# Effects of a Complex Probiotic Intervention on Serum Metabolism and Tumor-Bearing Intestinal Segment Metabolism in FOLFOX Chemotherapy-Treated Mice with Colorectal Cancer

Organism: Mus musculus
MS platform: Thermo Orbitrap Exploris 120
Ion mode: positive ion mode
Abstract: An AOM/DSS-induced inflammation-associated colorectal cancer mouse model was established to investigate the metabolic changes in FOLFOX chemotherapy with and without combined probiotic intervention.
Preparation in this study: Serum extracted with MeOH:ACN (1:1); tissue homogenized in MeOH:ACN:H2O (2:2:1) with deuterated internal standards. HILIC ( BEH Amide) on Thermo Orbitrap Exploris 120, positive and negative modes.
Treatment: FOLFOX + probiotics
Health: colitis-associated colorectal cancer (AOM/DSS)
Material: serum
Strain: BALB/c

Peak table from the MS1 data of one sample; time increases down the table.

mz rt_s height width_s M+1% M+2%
221.042 167 2.3e5 4 - -
146.081 167 2.1e5 4 - -
269.090 167 1.8e5 3 - -
249.037 167 1.8e5 7 - -
150.078 167 1.7e5 4 - -
161.071 167 1.5e5 5 - -
126.066 167 1.3e5 16 - -
191.105 167 1.1e5 6 - -
140.118 167 1.1e5 18 - -
87.055 167 1.0e5 18 - -
183.088 167 8.0e4 7 - -
122.071 167 7.9e4 10 - -
261.040 167 7.4e4 8 - -
187.048 167 6.5e4 9 - -
145.076 167 6.2e4 6 - -
487.035 167 6.1e4 5 - -
118.069 167 6.0e4 12 - -
174.079 167 5.5e4 5 - -
105.066 167 5.1e4 8 - -
75.055 167 5.0e4 7 - -
196.023 168 1.6e6 6 5 6
180.049 168 1.5e6 5 4 -
220.108 168 1.2e6 11 11 -
430.316 168 8.8e5 2 - -
122.081 168 6.1e5 13 - -
98.975 168 4.0e5 30 - -
246.095 168 3.2e5 3 - -
239.100 168 2.9e5 3 - -
477.213 168 2.7e5 4 28 -
244.079 168 2.3e5 9 - -
224.113 168 2.2e5 3 - -
302.064 168 2.2e5 10 31 -
114.055 168 1.7e5 4 - -
112.087 168 1.3e5 18 - -
163.050 168 1.2e5 17 - -
245.066 168 1.1e5 5 - -
262.069 168 1.0e5 3 - -
264.096 168 9.6e4 11 - -
305.029 168 8.2e4 9 - -
379.064 168 7.9e4 8 - -
376.101 168 7.8e4 6 - -
137.107 168 7.7e4 18 - -
252.157 168 7.7e4 5 - -
100.112 168 6.8e4 20 - -
141.139 168 6.7e4 13 - -
305.046 168 6.4e4 9 - -
350.112 168 6.3e4 9 - -
261.077 168 6.0e4 9 - -
125.107 168 5.4e4 11 - -
128.101 168 5.2e4 6 - -
202.180 168 5.1e4 11 - -
306.031 168 4.9e4 6 - -
75.100 168 4.6e4 11 - -
224.089 168 4.1e4 5 - -
279.039 168 1.1e6 6 12 -
158.067 168 9.4e5 5 - -
160.037 168 8.9e5 3 - -
390.106 168 8.5e5 6 - -
290.076 168 5.6e5 3 18 -
582.121 168 5.3e5 3 21 -
176.011 168 4.2e5 3 - -
291.070 168 3.7e5 7 12 -
286.090 168 3.2e5 6 - -
430.162 168 2.9e5 6 24 -
566.143 168 2.8e5 3 - -
348.078 168 2.3e5 5 - -
165.066 168 2.1e5 17 - -
386.124 168 2.1e5 12 - -
220.557 168 1.8e5 3 - -
402.057 168 1.5e5 3 - -
363.090 168 1.1e5 6 - -
265.592 168 1.1e5 3 - -
107.049 168 1.1e5 13 - -
393.106 168 1.1e5 5 - -
289.072 168 1.0e5 6 - -
115.061 168 9.5e4 5 - -
315.087 168 9.0e4 8 - -
457.162 168 8.4e4 6 - -
250.178 168 8.4e4 8 - -
175.560 168 8.2e4 3 - -
305.084 168 8.2e4 6 - -
143.019 168 8.1e4 4 - -
98.035 168 7.1e4 3 - -
429.210 168 7.0e4 6 - -
252.207 168 6.4e4 8 - -
188.082 168 5.7e4 8 - -
127.050 168 5.6e4 8 - -
289.055 168 5.3e4 3 - -
156.113 168 5.1e4 8 - -
413.084 168 4.5e4 4 - -
317.162 168 4.1e4 4 - -
263.061 169 7.8e5 6 - -
282.013 169 6.7e5 4 - -
383.116 169 6.5e5 4 13 -
323.040 169 4.1e5 4 - -
200.044 169 4.0e5 4 - -
462.077 169 2.7e5 3 - -
266.036 169 2.3e5 4 - -
364.054 169 2.0e5 6 - -
288.087 169 2.0e5 8 - -
184.003 169 2.0e5 5 - -
198.097 169 1.8e5 6 - -
435.058 169 1.6e5 3 - -
459.102 169 1.5e5 4 - -
158.996 169 1.5e5 13 - -
175.985 169 1.4e5 22 - -
399.080 169 1.2e5 4 - -
265.059 169 1.2e5 11 - -
330.098 169 1.1e5 6 - -
268.113 169 1.0e5 3 - -
307.061 169 9.7e4 3 - -
331.061 169 9.3e4 15 - -
142.976 169 8.6e4 3 - -
99.055 169 8.4e4 18 - -
346.072 169 8.1e4 6 - -
339.060 169 7.6e4 3 - -
556.273 169 6.9e4 3 - -
386.146 169 6.7e4 4 - -
291.033 169 6.6e4 4 - -
168.026 169 6.4e4 3 - -
85.076 169 6.1e4 10 - -
160.987 169 6.0e4 5 - -
528.199 169 5.1e4 4 - -
359.125 170 5.6e5 7 16 -
212.114 170 3.6e5 4 - -
294.050 170 3.5e5 4 - -
157.083 170 3.3e5 17 - -
117.102 170 2.5e5 8 - -
245.150 170 2.4e5 8 - -
97.040 170 1.8e5 18 - -
116.986 170 1.2e5 20 - -
198.124 170 9.0e4 17 - -
171.113 170 7.6e4 6 - -
281.090 170 7.5e4 6 - -
216.134 170 7.1e4 16 - -
302.103 170 6.6e4 5 - -
159.028 170 6.4e4 8 - -
211.012 170 6.4e4 16 - -
175.002 170 5.9e4 9 - -
124.050 170 5.7e4 9 - -
321.058 170 5.5e4 9 - -
307.007 170 5.0e4 4 - -
146.165 170 4.9e4 8 - -
549.803 170 1.1e6 3 - -
259.115 170 1.1e6 3 - -
278.077 170 8.2e5 4 - -
263.074 170 5.6e5 6 - -
275.089 170 4.1e5 3 - -
111.017 170 3.1e5 6 - -
103.087 170 2.0e5 4 - -
277.089 170 1.9e5 3 - -
307.027 170 1.9e5 7 - -
319.103 170 1.7e5 4 - -
279.048 170 1.7e5 13 - -
302.085 170 1.4e5 6 - -
473.136 170 9.3e4 7 - -
429.058 170 8.9e4 5 - -
126.991 170 8.8e4 9 - -
292.127 170 8.1e4 6 - -
177.050 170 7.6e4 9 - -
265.116 170 7.4e4 6 - -
386.288 170 7.0e4 6 - -
308.101 170 5.8e4 9 - -
177.007 170 5.1e4 11 - -
149.071 170 4.4e4 10 - -
406.080 171 1.2e6 6 - -
199.001 171 7.1e5 22 - -
360.039 171 1.8e5 4 - -
595.126 171 1.5e5 3 - -
264.062 171 1.5e5 10 - -
144.066 171 1.4e5 18 - -
116.082 171 1.1e5 10 - -
309.042 171 1.0e5 8 - -
266.173 171 1.0e5 7 - -
335.077 171 9.3e4 3 - -
518.323 171 5.9e4 5 - -
289.126 171 5.8e4 5 - -
133.032 172 1.9e6 4 5 -
175.119 172 1.7e6 12 - -
246.134 172 1.4e6 3 - -
104.053 172 8.8e5 4 - -
239.100 172 8.0e5 3 - -
256.095 172 5.6e5 6 13 -
120.048 172 5.2e5 12 - -
255.074 172 4.6e5 4 - -
102.037 172 2.2e5 11 - -
136.062 172 1.7e5 18 - -
102.055 172 1.6e5 7 - -
280.069 172 1.4e5 12 - -
155.068 172 1.1e5 12 - -
115.087 172 9.3e4 16 - -
139.988 172 8.2e4 21 - -
238.191 172 6.8e4 18 - -
159.970 172 6.7e4 24 - -
113.046 172 5.8e4 15 - -
89.035 173 7.9e5 14 - -
221.092 173 6.1e5 4 - -
138.041 173 5.3e5 11 - -
184.073 173 3.2e5 5 - -
217.118 173 2.8e5 4 - -
